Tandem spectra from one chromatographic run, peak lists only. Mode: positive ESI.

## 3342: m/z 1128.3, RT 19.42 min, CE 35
up to 15% at m/z 540.3, 855.4, 857.6, 864.6, 867.6, 902.9, 1021.9, 1041.4, 1067.3, 1070.8, 1110.5.
15 to 50% at m/z 1089.7, 1109.3.
over 50% at m/z 1068.7, 1069.7.

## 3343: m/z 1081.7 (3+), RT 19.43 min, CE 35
15 to 50% at m/z 977.1, 1001.4, 1002.6, 1012.6, 1018.5, 1019.4, 1026.1, 1037.0, 1037.8, 1044.1, 1061.2, 1427.8, 1485.1.
over 50% at m/z 1021.4, 1027.6, 1031.3, 1056.2, 1060.2.

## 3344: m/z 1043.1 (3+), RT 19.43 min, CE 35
15 to 50% at m/z 963.7, 986.0, 999.8, 1003.4, 1006.2, 1009.0, 1012.0, 1022.3, 1024.1, 1310.5, 1369.8, 1370.5, 1427.6, 1480.2, 1482.4.
over 50% at m/z 988.8, 1018.3, 1451.6.

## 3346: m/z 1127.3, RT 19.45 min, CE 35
up to 15% at m/z 562.4, 707.7, 742.4, 914.4, 946.5, 950.6, 996.2, 997.5, 998.6, 1024.6, 1041.0, 1067.3, 1098.1, 1109.1.
15 to 50% at m/z 1069.7, 1108.4, 1109.7.
over 50% at m/z 1068.6.

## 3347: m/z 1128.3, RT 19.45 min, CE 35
up to 15% at m/z 463.3, 814.9, 860.3, 867.6, 869.0, 901.0, 999.1, 1066.3, 1099.5.
15 to 50% at m/z 866.4, 900.2, 970.4, 1063.8, 1069.9, 1070.7, 1078.3, 1109.7.
over 50% at m/z 1069.2.

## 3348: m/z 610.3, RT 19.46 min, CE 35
up to 15% at m/z 174.2, 192.2, 224.3, 236.2, 336.3, 365.2, 366.3, 368.2, 434.2, 436.1, 578.3, 592.2.
15 to 50% at m/z 195.2, 398.2, 449.2, 577.3.
over 50% at m/z 397.2, 448.2.

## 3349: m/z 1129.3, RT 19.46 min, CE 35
15 to 50% at m/z 1066.9, 1071.7.
over 50% at m/z 1069.0, 1097.4, 1110.7.

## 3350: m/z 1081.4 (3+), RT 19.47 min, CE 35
15 to 50% at m/z 990.3, 1008.5, 1021.3, 1031.6, 1041.0, 1043.3, 1047.7, 1476.0, 1486.0, 1540.2, 1541.0.
over 50% at m/z 1012.2, 1018.1, 1018.8, 1027.3, 1037.3, 1060.9, 1485.1.

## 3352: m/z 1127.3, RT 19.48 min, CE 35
up to 15% at m/z 504.6, 711.6, 787.3, 822.6, 951.6, 996.9, 997.8, 1038.5, 1046.4, 1051.9, 1066.7, 1067.6, 1069.6, 1098.7, 1099.6, 1109.6.
15 to 50% at m/z 1108.6.
over 50% at m/z 1068.5.

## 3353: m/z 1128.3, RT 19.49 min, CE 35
up to 15% at m/z 446.3, 799.7, 822.6, 858.6, 902.6, 969.7, 998.8, 1025.5, 1040.9, 1066.5, 1083.6, 1096.7.
15 to 50% at m/z 1068.8, 1070.8, 1109.7.
over 50% at m/z 1069.6.

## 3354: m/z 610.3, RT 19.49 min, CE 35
up to 15% at m/z 174.1, 224.2, 236.2, 365.2, 366.3, 368.2, 434.3, 436.1, 437.2, 578.3, 591.3, 592.2.
15 to 50% at m/z 195.1, 398.2, 449.2, 577.2.
over 50% at m/z 397.2, 448.2.

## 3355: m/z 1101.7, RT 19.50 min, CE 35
up to 15% at m/z 339.2, 372.2, 391.2, 486.2, 504.3, 598.4, 607.3, 632.1, 745.2, 859.3, 891.4, 892.4, 988.5, 1043.4.
15 to 50% at m/z 485.2, 647.4, 1083.6.
over 50% at m/z 665.3.

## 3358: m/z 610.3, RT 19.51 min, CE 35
up to 15% at m/z 174.0, 196.1, 224.2, 236.2, 365.2, 366.3, 368.2, 380.2, 436.1, 437.3, 578.2, 592.2.
15 to 50% at m/z 195.1, 398.3, 449.2, 577.2.
over 50% at m/z 397.2, 448.1.

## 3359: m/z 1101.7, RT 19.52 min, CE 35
up to 15% at m/z 339.2, 391.3, 486.3, 504.2, 514.3, 536.2, 598.1, 607.2, 834.0, 891.3, 892.4, 970.4, 988.4.
15 to 50% at m/z 485.3, 647.3, 1043.3, 1083.5.
over 50% at m/z 665.3.

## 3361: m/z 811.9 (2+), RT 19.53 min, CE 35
up to 15% at m/z 667.0, 723.4, 728.5, 794.2, 1065.4, 1066.4, 1164.6, 1166.4, 1221.7, 1222.5.
15 to 50% at m/z 666.2, 681.0, 722.8, 788.5, 1165.5.
over 50% at m/z 680.2, 736.7, 737.6.

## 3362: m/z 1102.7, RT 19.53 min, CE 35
up to 15% at m/z 339.2, 485.3, 504.4, 607.2, 608.3, 633.3, 666.8, 892.4, 893.4, 989.3, 1074.4.
15 to 50% at m/z 486.3, 647.2, 648.2, 1044.3, 1084.4.
over 50% at m/z 665.2, 666.2.

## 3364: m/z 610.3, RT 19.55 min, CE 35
up to 15% at m/z 174.2, 224.2, 236.2, 336.2, 365.2, 366.2, 368.2, 434.2, 436.2, 578.3, 591.3, 592.2.
15 to 50% at m/z 195.1, 398.2, 449.2, 577.2.
over 50% at m/z 397.2, 448.2.

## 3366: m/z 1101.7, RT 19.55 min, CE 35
up to 15% at m/z 339.3, 391.1, 485.3, 486.3, 504.3, 514.2, 536.3, 607.3, 619.4, 834.2, 891.3, 892.3, 970.4, 988.3.
15 to 50% at m/z 647.2, 1043.3, 1083.6.
over 50% at m/z 665.3.

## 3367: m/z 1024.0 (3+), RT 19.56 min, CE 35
15 to 50% at m/z 947.3, 959.0, 963.8, 967.7, 976.3, 977.9, 990.7, 994.6, 1400.5.
over 50% at m/z 970.0, 999.5, 1003.3, 1004.1, 1009.1, 1341.7, 1399.3, 1454.2, 1455.0.

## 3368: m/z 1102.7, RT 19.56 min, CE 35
up to 15% at m/z 339.2, 487.2, 504.1, 607.3, 608.4, 892.5, 893.5, 971.4, 989.3, 1043.8.
15 to 50% at m/z 485.3, 486.2, 647.2, 648.4, 1044.5, 1084.6.
over 50% at m/z 665.2, 666.2.

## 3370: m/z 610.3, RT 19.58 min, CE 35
up to 15% at m/z 174.2, 192.1, 236.2, 365.2, 366.2, 368.2, 369.2, 434.3, 436.1, 437.2, 578.3, 592.2.
15 to 50% at m/z 195.1, 398.2, 449.2, 577.2.
over 50% at m/z 397.2, 448.1.

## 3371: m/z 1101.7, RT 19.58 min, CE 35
up to 15% at m/z 339.3, 357.2, 391.2, 486.1, 504.3, 514.3, 598.4, 607.3, 745.3, 834.3, 891.2, 892.2, 988.3.
15 to 50% at m/z 485.2, 647.3, 1043.4, 1083.5.
over 50% at m/z 665.2.

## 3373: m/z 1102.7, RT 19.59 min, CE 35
up to 15% at m/z 339.2, 487.3, 505.1, 607.1, 608.3, 834.4, 875.2, 892.4, 971.4, 1083.5.
15 to 50% at m/z 485.3, 486.1, 647.3, 648.3, 1044.4, 1084.4.
over 50% at m/z 665.2, 666.3.

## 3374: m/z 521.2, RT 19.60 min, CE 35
up to 15% at m/z 184.3, 211.4, 243.2, 265.1, 327.2, 370.8, 405.9, 423.4, 430.0, 446.6, 455.2, 471.3, 485.5, 488.3, 493.2, 497.1, 503.4.
over 50% at m/z 345.1.

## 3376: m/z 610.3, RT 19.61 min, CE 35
up to 15% at m/z 174.1, 192.2, 224.1, 236.2, 365.2, 366.3, 368.2, 434.2, 436.1, 437.3, 578.2, 592.1.
15 to 50% at m/z 195.2, 398.3, 449.3, 577.2.
over 50% at m/z 397.2, 448.2.

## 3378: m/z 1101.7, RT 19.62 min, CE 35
up to 15% at m/z 339.1, 372.4, 391.1, 486.2, 504.3, 514.2, 536.2, 607.3, 632.3, 745.4, 834.2, 892.3, 970.4.
15 to 50% at m/z 485.3, 647.2, 1043.4, 1083.5.
over 50% at m/z 665.3.

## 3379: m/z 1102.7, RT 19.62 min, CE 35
up to 15% at m/z 339.2, 391.4, 486.3, 487.3, 607.2, 608.3, 891.6, 892.5, 971.4, 1043.8, 1083.6.
15 to 50% at m/z 485.4, 647.2, 648.3, 1044.5, 1084.6.
over 50% at m/z 665.3, 666.4.

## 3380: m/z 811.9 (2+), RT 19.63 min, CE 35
up to 15% at m/z 667.0, 723.6, 728.5, 794.0, 995.4, 1066.4, 1164.5, 1166.5, 1223.5.
15 to 50% at m/z 666.2, 681.0, 722.8, 788.5, 1165.5, 1222.5.
over 50% at m/z 680.2, 736.7, 737.5.

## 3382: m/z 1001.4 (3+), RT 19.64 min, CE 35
15 to 50% at m/z 910.5, 916.0, 921.8, 945.8, 946.9, 948.4, 952.5, 958.8, 965.2, 970.7, 1309.7, 1427.8.
over 50% at m/z 951.7, 957.6, 974.9, 981.0, 984.2, 1318.3.

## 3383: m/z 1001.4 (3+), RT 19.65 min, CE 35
15 to 50% at m/z 940.1, 945.6, 946.7, 947.9, 972.2, 977.5, 978.3, 1300.6, 1309.1, 1420.2, 1436.0, 1445.1.
over 50% at m/z 921.9, 951.6, 957.3, 980.6, 983.8, 1318.0.

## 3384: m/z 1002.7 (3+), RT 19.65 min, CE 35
15 to 50% at m/z 916.8, 947.3, 953.0, 978.2, 979.1, 1309.6, 1319.6, 1428.3.
over 50% at m/z 922.1, 946.5, 952.1, 958.0, 980.6, 981.5, 984.0, 984.9, 1310.4, 1318.6.

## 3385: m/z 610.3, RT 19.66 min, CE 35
up to 15% at m/z 174.1, 192.1, 224.1, 236.2, 336.2, 365.2, 366.4, 368.2, 434.2, 436.1, 578.4, 592.2.
15 to 50% at m/z 195.0, 398.2, 449.2, 577.2.
over 50% at m/z 397.2, 448.2.

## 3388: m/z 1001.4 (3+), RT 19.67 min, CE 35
15 to 50% at m/z 941.6, 948.0, 970.9, 976.6, 978.1, 981.3, 984.7, 1309.4, 1319.1, 1419.4, 1435.7.
over 50% at m/z 921.7, 946.0, 951.7, 957.7, 980.5, 984.1, 1318.0.

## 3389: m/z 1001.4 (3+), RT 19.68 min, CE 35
15 to 50% at m/z 940.0, 942.2, 945.6, 971.7, 974.4, 976.7, 977.6, 1309.9, 1372.6, 1411.2, 1435.7, 1437.7.
over 50% at m/z 921.8, 951.4, 957.6, 980.4, 983.8, 1317.7.

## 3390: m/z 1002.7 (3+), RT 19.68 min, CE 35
15 to 50% at m/z 916.7, 946.7, 953.0, 971.2, 972.2, 977.1, 981.7, 986.7, 1309.9, 1428.3.
over 50% at m/z 922.2, 952.0, 958.0, 978.5, 981.0, 984.1, 984.7, 1318.5.

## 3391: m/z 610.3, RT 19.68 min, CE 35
up to 15% at m/z 174.2, 192.2, 224.2, 236.1, 365.2, 366.1, 368.2, 434.2, 436.3, 437.3, 578.3, 592.2.
15 to 50% at m/z 195.2, 398.3, 449.3, 577.2.
over 50% at m/z 397.2, 448.2.

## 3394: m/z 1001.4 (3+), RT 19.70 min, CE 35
15 to 50% at m/z 910.5, 928.1, 936.1, 942.0, 948.0, 957.6, 977.3, 981.1, 1309.6, 1419.7, 1427.3, 1436.0.
over 50% at m/z 921.7, 945.6, 951.7, 980.3, 984.0, 1318.1.

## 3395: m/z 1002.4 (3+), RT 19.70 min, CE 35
15 to 50% at m/z 916.5, 921.9, 941.9, 952.9, 976.5, 977.2, 978.9, 983.7, 1319.1, 1420.9, 1427.4, 1428.6.
over 50% at m/z 946.2, 951.8, 957.6, 981.0, 984.5, 1318.2.

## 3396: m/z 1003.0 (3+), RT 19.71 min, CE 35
15 to 50% at m/z 916.7, 922.8, 930.4, 943.2, 946.5, 947.5, 948.7, 953.8, 958.4, 972.2, 975.5, 978.8, 1310.7, 1428.5.
over 50% at m/z 952.9, 981.4, 984.8, 1319.4.

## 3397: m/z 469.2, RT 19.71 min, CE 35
up to 15% at m/z 163.2, 209.3, 288.8, 289.7, 306.6, 307.3, 322.2, 391.5, 397.0, 415.4, 416.3, 431.4, 432.4, 451.8, 455.1.
15 to 50% at m/z 433.1, 450.4.
over 50% at m/z 451.0.

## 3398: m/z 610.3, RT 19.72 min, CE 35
up to 15% at m/z 174.2, 224.2, 236.1, 365.2, 366.2, 368.2, 369.3, 434.1, 436.2, 437.3, 578.3, 592.3.
15 to 50% at m/z 195.2, 398.2, 449.2, 577.2.
over 50% at m/z 397.2, 448.1.

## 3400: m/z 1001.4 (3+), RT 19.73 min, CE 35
15 to 50% at m/z 916.2, 941.2, 942.6, 951.6, 958.1, 974.9, 976.6, 977.6, 978.4, 980.1, 981.0, 1309.9, 1318.0, 1374.2.
over 50% at m/z 921.8, 945.6, 957.4, 983.9.

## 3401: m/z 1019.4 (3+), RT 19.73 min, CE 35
15 to 50% at m/z 934.1, 942.0, 960.9, 965.5, 966.4, 973.9, 989.8, 1447.2.
over 50% at m/z 939.9, 964.3, 969.6, 970.4, 975.4, 976.1, 994.7, 998.9, 1002.0, 1344.7.

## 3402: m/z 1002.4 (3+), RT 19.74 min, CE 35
15 to 50% at m/z 916.2, 941.2, 951.6, 952.3, 963.9, 975.5, 1310.2, 1411.7, 1420.6.
over 50% at m/z 921.8, 922.4, 945.9, 946.9, 957.7, 978.0, 980.9, 984.1, 1318.4.

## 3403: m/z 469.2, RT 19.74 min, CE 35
up to 15% at m/z 163.0, 271.1, 303.9, 307.0, 329.3, 330.1, 331.2, 350.1, 386.6, 389.1, 415.1, 425.3, 432.4, 457.5, 460.3.
15 to 50% at m/z 433.0.
over 50% at m/z 450.3, 451.1.

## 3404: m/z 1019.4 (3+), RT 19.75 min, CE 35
15 to 50% at m/z 930.4, 934.2, 939.8, 942.0, 954.6, 960.5, 965.9, 994.4, 1001.7, 1447.6, 1454.0, 1462.5.
over 50% at m/z 963.7, 969.6, 975.4, 998.3, 999.2, 1345.0.

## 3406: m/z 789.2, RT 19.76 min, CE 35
up to 15% at m/z 317.3, 318.1, 375.1, 465.0, 477.2, 495.0, 627.0, 656.9.
over 50% at m/z 333.1.

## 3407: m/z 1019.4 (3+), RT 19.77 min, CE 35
15 to 50% at m/z 934.3, 959.2, 964.6, 965.6, 970.4, 983.4, 985.6, 993.5, 1002.1, 1346.0, 1438.7, 1463.0.
over 50% at m/z 940.1, 969.6, 975.6, 994.9, 998.5, 1345.3.

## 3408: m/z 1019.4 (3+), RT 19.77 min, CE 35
15 to 50% at m/z 960.5, 964.9, 965.9, 970.9, 971.9, 986.1, 992.5, 1336.2, 1337.3, 1346.0, 1409.1, 1471.3.
over 50% at m/z 939.6, 975.6, 998.6, 1001.8, 1254.1, 1345.1.

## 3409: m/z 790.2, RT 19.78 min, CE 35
up to 15% at m/z 318.1, 318.9, 376.1, 466.1, 478.3, 494.9, 496.2, 508.2, 528.6, 564.2, 656.9, 657.9, 747.7, 776.8.
15 to 50% at m/z 375.1, 464.8.
over 50% at m/z 333.1, 334.2.

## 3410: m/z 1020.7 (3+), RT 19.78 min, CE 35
15 to 50% at m/z 934.7, 959.8, 964.5, 965.8, 966.4, 970.2, 970.9, 989.2, 990.2, 993.7, 995.6, 997.0, 1345.7, 1346.6, 1463.5.
over 50% at m/z 976.0, 999.3, 1002.5.

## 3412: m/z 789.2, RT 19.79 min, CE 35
up to 15% at m/z 318.1, 375.2, 465.1, 495.2, 627.1, 656.8.
over 50% at m/z 333.1.

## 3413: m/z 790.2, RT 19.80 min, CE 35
up to 15% at m/z 317.1, 334.2, 375.1, 465.0, 477.0, 495.1, 627.0, 656.9.
15 to 50% at m/z 318.1.
over 50% at m/z 333.1.

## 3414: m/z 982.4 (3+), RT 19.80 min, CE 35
15 to 50% at m/z 896.9, 902.8, 922.5, 927.9, 942.4, 945.9, 948.3, 952.3, 958.9, 964.3, 1272.3, 1289.7, 1391.2, 1391.9.
over 50% at m/z 951.6, 957.5, 961.8, 965.3.

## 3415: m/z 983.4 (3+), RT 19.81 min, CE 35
15 to 50% at m/z 897.4, 903.1, 922.6, 928.2, 937.2, 946.4, 957.2, 959.3, 965.9, 1280.6, 1290.6, 1354.4.
over 50% at m/z 952.2, 958.1, 961.5, 962.1, 965.1, 1289.7.

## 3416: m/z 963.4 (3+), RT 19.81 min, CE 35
15 to 50% at m/z 878.1, 883.7, 908.6, 909.5, 914.4, 934.1, 936.9, 940.1, 948.6, 1252.5, 1261.0, 1261.8, 1324.9, 1354.4, 1362.8, 1363.5.
over 50% at m/z 942.5, 946.0.

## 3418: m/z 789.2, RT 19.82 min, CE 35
up to 15% at m/z 317.2, 375.0, 465.0, 477.2, 495.0, 627.1, 656.8.
15 to 50% at m/z 318.1.
over 50% at m/z 333.0.

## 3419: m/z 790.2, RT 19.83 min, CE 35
up to 15% at m/z 317.2, 318.0, 319.1, 375.1, 465.1, 477.1, 495.0, 627.0, 656.9.
15 to 50% at m/z 334.1.
over 50% at m/z 333.1.

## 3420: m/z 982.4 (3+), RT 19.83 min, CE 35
15 to 50% at m/z 897.0, 897.9, 902.9, 916.4, 928.0, 936.5, 938.9, 940.0, 945.2, 964.8, 965.6, 1272.5, 1280.8, 1289.7.
over 50% at m/z 946.1, 951.8, 957.6, 961.5.

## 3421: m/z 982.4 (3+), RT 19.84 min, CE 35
15 to 50% at m/z 891.2, 896.7, 902.7, 922.2, 927.6, 933.7, 945.4, 958.7, 967.0, 1280.7, 1289.9, 1353.5, 1382.7, 1391.2.
over 50% at m/z 951.7, 957.2, 961.6, 964.8.

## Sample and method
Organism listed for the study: Spinacia oleracea
Instrument: LTQ-FT (Thermo Fisher Scientific)
Sample: treatment: normal film; organism: Spinacia oleracea; tissue: leaf; cultivar: Nihon
Repository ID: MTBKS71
